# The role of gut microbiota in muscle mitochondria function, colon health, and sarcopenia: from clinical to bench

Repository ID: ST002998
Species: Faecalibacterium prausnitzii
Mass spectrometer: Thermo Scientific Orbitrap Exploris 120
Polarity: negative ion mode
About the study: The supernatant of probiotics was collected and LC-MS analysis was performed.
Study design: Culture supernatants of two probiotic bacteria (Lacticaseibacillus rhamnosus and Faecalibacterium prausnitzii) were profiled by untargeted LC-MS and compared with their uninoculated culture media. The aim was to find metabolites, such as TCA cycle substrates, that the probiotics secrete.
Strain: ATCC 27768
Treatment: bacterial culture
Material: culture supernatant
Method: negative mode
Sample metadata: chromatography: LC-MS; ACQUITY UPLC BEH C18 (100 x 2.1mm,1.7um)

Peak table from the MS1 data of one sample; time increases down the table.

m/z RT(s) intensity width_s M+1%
696.4 154 6.6e5 5 44
659.3 154 5.3e5 5 38
290.1 154 4.3e5 3 -
234.1 154 4.1e5 4 -
797.5 154 3.9e5 5 41
788.4 154 3.4e5 6 47
754.4 154 2.5e5 4 -
346.2 154 1.7e5 5 -
237.1 154 1.5e5 5 -
676.3 154 1.4e5 3 -
736.4 154 1.2e5 3 -
514.3 154 1.5e6 3 25
568.3 154 1.2e6 3 34
348.1 154 1.1e6 3 17
682.4 154 3.6e5 3 -
265.1 154 2.7e5 5 -
334.1 155 1.1e6 3 -
571.3 155 4.9e5 3 -
361.1 156 6.2e5 3 -
503.3 156 6.1e5 3 -
169.1 156 3.9e5 5 -
300.2 156 2.1e6 4 -
266.1 156 2.1e6 3 -
607.3 156 2.0e6 3 -
380.2 156 2.0e6 6 -
423.2 156 1.2e6 5 -
498.3 156 1.2e6 4 -
244.1 156 9.1e5 3 -
576.3 156 8.2e5 3 -
587.3 156 6.7e5 3 -
530.3 156 6.4e5 3 -
594.3 156 6.2e5 3 -
641.4 156 6.0e5 4 -
506.3 156 5.8e5 3 -
501.2 156 5.4e5 3 -
283.3 156 5.4e5 20 -
988.5 156 5.3e5 3 -
597.3 156 4.7e5 4 -
458.3 156 4.7e5 9 -
465.2 156 4.6e5 3 -
